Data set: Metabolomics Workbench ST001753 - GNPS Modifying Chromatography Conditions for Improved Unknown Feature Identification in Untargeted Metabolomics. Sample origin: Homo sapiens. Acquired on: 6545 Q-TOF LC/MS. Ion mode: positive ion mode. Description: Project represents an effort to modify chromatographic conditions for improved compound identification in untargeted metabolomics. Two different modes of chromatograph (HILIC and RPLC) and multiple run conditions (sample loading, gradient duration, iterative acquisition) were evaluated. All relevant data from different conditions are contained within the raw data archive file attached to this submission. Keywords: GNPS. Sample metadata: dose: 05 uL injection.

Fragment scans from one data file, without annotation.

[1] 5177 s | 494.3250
57.0698 5
253.0418 8
309.1043 29
365.1674 100
366.1717 7
421.2294 40
422.2341 3
477.2915 8

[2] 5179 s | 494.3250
57.0706 6
253.0392 7
309.1054 34
310.1083 2
365.1668 100
366.1703 5
421.2305 43
422.2313 4
477.2925 8

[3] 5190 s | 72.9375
42.0342 6
43.0175 4
44.0491 4
45.0338 13
55.9346 94
58.0650 5
72.9371 100

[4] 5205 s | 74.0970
44.0500 24
45.0575 8
46.0655 100
74.0967 18

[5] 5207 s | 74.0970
44.0502 40
45.0586 5
46.0658 100
74.0965 24

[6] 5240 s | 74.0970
42.0347 4
44.0500 42
45.0576 9
46.0656 100
46.0923 2
57.9350 3
74.0966 32

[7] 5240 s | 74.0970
44.0500 46
45.0581 11
46.0655 100
56.9357 3
59.0732 2
74.0967 19

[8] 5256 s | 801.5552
184.0733 60
219.1744 100
220.1784 3
783.5668 3
784.5832 91

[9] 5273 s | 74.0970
44.0504 19
45.0573 11
46.0658 100
74.0968 23

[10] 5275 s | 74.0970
42.0342 4
44.0499 22
45.0576 7
46.0657 100
74.0969 24

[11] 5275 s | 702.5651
184.0733 100
185.0766 15
702.5608 12

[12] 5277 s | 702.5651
184.0737 100
185.0766 16
702.5605 14

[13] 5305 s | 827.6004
184.0730 86
185.0760 11
809.5862 100
810.5953 25
827.5951 19

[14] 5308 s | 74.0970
42.0336 2
44.0500 42
45.0574 7
46.0655 100
49.9867 3
56.9350 4
74.0972 16

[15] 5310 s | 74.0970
44.0502 37
45.0577 7
46.0655 100
74.0964 11

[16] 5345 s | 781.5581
86.0960 2
184.0730 100
185.0760 15
781.5560 75

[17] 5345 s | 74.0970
44.0502 34
44.1585 2
45.0566 5
46.0654 100
74.0961 33

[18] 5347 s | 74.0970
42.0348 3
44.0499 31
45.0575 5
46.0659 100
57.9338 2
74.0965 28

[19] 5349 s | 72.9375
41.0384 4
42.0351 4
43.0178 19
45.0333 5
55.9346 89
56.2572 3
58.0634 7
72.9376 100

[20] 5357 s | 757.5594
86.0959 2
184.0733 100
185.0767 17
757.5558 70

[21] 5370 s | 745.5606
124.9996 3
184.0732 100
185.0760 19
745.5560 50

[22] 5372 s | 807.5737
184.0731 100
185.0768 14
807.5710 86

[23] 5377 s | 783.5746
86.0963 2
184.0730 100
185.0764 12
783.5728 81

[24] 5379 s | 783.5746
86.0964 2
184.0736 100
185.0763 16
783.5734 83

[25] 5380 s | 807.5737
184.0731 100
185.0760 16
807.5732 88

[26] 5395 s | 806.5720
184.0741 100
806.5705 76

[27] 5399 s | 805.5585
86.0966 3
146.9821 4
184.0730 100
622.4897 7
746.4808 12
805.5536 64

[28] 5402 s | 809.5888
184.0730 100
185.0771 13
186.0766 2
478.3318 5
526.3245 9
527.3275 3
809.5843 79

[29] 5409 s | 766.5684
44.0507 4
85.1012 3
121.1001 3
184.0735 89
339.2892 11
340.2903 4
625.5192 100
626.5217 16
766.5717 38

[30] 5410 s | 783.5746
86.0964 2
184.0735 100
185.0771 15
783.5718 71

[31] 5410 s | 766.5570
44.0503 5
184.0735 74
339.2884 10
625.5192 100
626.5218 19

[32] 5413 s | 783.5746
86.0965 2
184.0733 100
185.0769 16
783.5718 75

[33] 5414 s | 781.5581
86.0967 4
146.9815 3
184.0734 100
598.4879 5
722.4797 8
781.5538 50

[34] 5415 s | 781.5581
86.0963 5
146.9820 4
184.0733 100
598.4890 5
722.4796 10
781.5539 54

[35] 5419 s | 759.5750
184.0732 100
185.0764 14
759.5727 69

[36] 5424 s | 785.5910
184.0736 100
185.0767 13
785.5887 82

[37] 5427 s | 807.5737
86.0965 3
146.9816 4
184.0732 100
624.5048 4
748.4951 8
807.5696 48

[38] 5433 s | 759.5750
86.0965 2
184.0734 100
185.0756 13
759.5710 64

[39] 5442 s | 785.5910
86.0963 2
184.0733 100
185.0765 13
785.5895 75

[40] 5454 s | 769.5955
184.0732 100
185.0765 14
769.5939 61

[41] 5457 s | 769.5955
184.0733 100
185.0766 16
769.5936 64

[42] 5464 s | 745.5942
44.0502 3
184.0730 100
185.0758 11
604.5378 41
605.5438 4
745.5926 45

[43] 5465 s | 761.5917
184.0735 100
185.0767 14
761.5898 71

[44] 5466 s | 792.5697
44.0500 3
184.0731 100
185.0774 3
651.5323 47
652.5339 6

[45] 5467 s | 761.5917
184.0734 100
185.0765 13
761.5885 68

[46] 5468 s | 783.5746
86.0958 3
146.9815 5
184.0732 100
185.0760 3
600.5029 4
724.4948 10
783.5702 52

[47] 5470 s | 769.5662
44.0500 3
184.0730 27
185.0752 3
341.3045 7
342.3087 5
627.5334 6
628.5383 100
629.5399 7

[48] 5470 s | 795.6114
184.0732 100
185.0765 13
795.6098 82

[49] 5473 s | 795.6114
86.0965 2
184.0733 100
185.0765 12
795.6096 72

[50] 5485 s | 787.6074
184.0737 100
185.0767 13
787.6049 85

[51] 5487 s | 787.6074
184.0736 100
185.0767 13
787.6055 81

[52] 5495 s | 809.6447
86.0961 3
184.0732 100
626.5177 3
750.5114 6
809.6483 24

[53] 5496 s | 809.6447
86.0966 3
146.9812 2
184.0733 100
185.0760 2
626.5181 3
750.5101 5
809.6478 22

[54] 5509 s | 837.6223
86.0971 5
184.0731 100
185.0763 12
837.6176 91

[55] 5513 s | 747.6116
86.0963 2
184.0731 100
185.0766 15
747.6083 63

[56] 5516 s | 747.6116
86.0966 5
166.0611 2
184.0733 100
185.0753 21
605.5496 3
606.5536 42
607.5542 2
747.6082 67

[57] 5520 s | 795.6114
184.0728 100
185.0759 10
655.5655 6
795.6077 50

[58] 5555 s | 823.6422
86.0967 2
184.0731 100
185.0765 14
823.6379 89

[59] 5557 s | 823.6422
184.0732 100
185.0759 12
823.6375 84

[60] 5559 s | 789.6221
184.0731 100
185.0771 16
789.6186 74

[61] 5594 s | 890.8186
173.0962 3
184.0741 3
321.1291 3
337.2715 3
577.5097 3
580.2845 2
606.3654 3
734.2875 2
805.6070 3
818.6068 3
822.6412 6
865.8022 3
867.5491 2
890.8123 100

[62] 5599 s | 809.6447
86.0965 3
146.9814 1
184.0723 1
626.5842 7
627.5874 1
750.5775 22
751.5801 4
809.6517 100

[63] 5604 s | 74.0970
44.0500 40
45.0574 5
46.0657 100
56.9352 3
74.0974 14

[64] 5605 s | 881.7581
97.1000 2
105.1093 1
123.1146 1
251.0012 2
425.1863 1
598.3606 2
599.4995 3
612.6053 1
835.0955 1
836.1221 1
836.5798 2
838.6048 2
860.1260 1
881.7538 100

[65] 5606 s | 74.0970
44.0490 13
45.0569 6
46.0659 100
56.9342 5
57.9346 4
74.0966 22

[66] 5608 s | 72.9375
41.0389 4
43.0180 16
45.0345 21
55.9346 100
72.9368 78

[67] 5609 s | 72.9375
42.0349 7
43.0008 5
43.0179 3
44.0496 4
45.0339 15
55.9344 77
56.9399 2
72.9372 100

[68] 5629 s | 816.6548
86.0973 2
184.0732 100
185.0771 20
186.0773 9
816.6553 48

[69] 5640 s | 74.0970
44.0501 27
45.0572 4
46.0654 100
74.0962 16

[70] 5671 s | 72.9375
41.0389 6
43.0193 3
44.0497 8
45.0339 11
55.9348 100
72.9370 92

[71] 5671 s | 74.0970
44.0502 37
45.0577 9
46.0657 100
74.0967 23

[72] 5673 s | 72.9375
41.0382 3
42.0348 2
44.0498 4
44.9981 5
45.0343 21
55.9345 83
58.0659 3
72.9370 100

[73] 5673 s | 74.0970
44.0501 35
45.0578 7
46.0656 100
74.0972 22

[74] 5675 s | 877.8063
184.0728 36
185.0761 4
576.5034 3
577.5178 48
578.5211 100
579.5231 5
603.5341 20
604.5375 52
605.5409 5
606.5477 2
860.7762 2
877.8019 26

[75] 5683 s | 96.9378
43.0170 18
54.9374 64
55.9459 100
67.0545 24
82.0513 20

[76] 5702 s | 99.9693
41.0380 12
44.0503 11
55.0548 23
55.9337 17
56.0500 4
57.9350 6
58.0292 100
58.9617 7
67.9337 26
69.0347 17
70.0663 14
71.9295 64
72.9368 78
98.0614 10

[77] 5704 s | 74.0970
44.0499 28
45.0578 9
46.0656 100
74.0966 13

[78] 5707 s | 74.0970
44.0500 38
45.0579 3
46.0655 100
74.0969 15

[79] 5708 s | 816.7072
184.0731 100
185.0764 11
816.7024 34

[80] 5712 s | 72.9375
41.0391 4
42.0335 7
43.0175 6
45.0342 25
54.9473 2
55.9347 85
56.9637 2
72.9370 100

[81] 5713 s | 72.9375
41.0384 11
43.0172 5
44.0494 6
45.0338 11
55.9344 93
57.0536 3
72.9370 100

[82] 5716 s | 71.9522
40.0588 1
42.0348 6
44.0502 33
55.0542 2
55.9349 4
55.9570 3
56.0484 5
57.0565 4
71.9522 100

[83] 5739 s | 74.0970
44.0499 32
45.0577 3
46.0655 100
74.0967 20

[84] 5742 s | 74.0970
44.0501 24
45.0577 6
46.0656 100
56.9357 4
74.0966 17

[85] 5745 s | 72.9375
41.0400 4
43.0171 4
44.0489 2
45.0349 14
55.9346 62
56.5399 1
72.9371 100

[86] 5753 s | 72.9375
43.0182 3
45.0342 14
55.9346 66
56.2998 2
58.0424 3
72.9369 100

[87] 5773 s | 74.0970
44.0501 37
45.0581 5
46.0657 100
74.0967 28

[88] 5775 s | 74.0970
44.0502 27
45.0579 5
46.0655 100
74.0965 25

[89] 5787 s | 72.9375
42.0086 2
42.0345 6
43.0181 8
45.0342 33
55.0184 2
55.9345 90
72.9374 100

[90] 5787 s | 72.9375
41.0400 5
42.0327 4
43.0184 7
45.0336 10
55.9347 92
57.0336 5
72.9371 100

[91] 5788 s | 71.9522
42.0347 9
44.0500 8
55.9339 11
55.9551 1
56.0488 2
57.0267 3
57.0570 8
71.9521 100
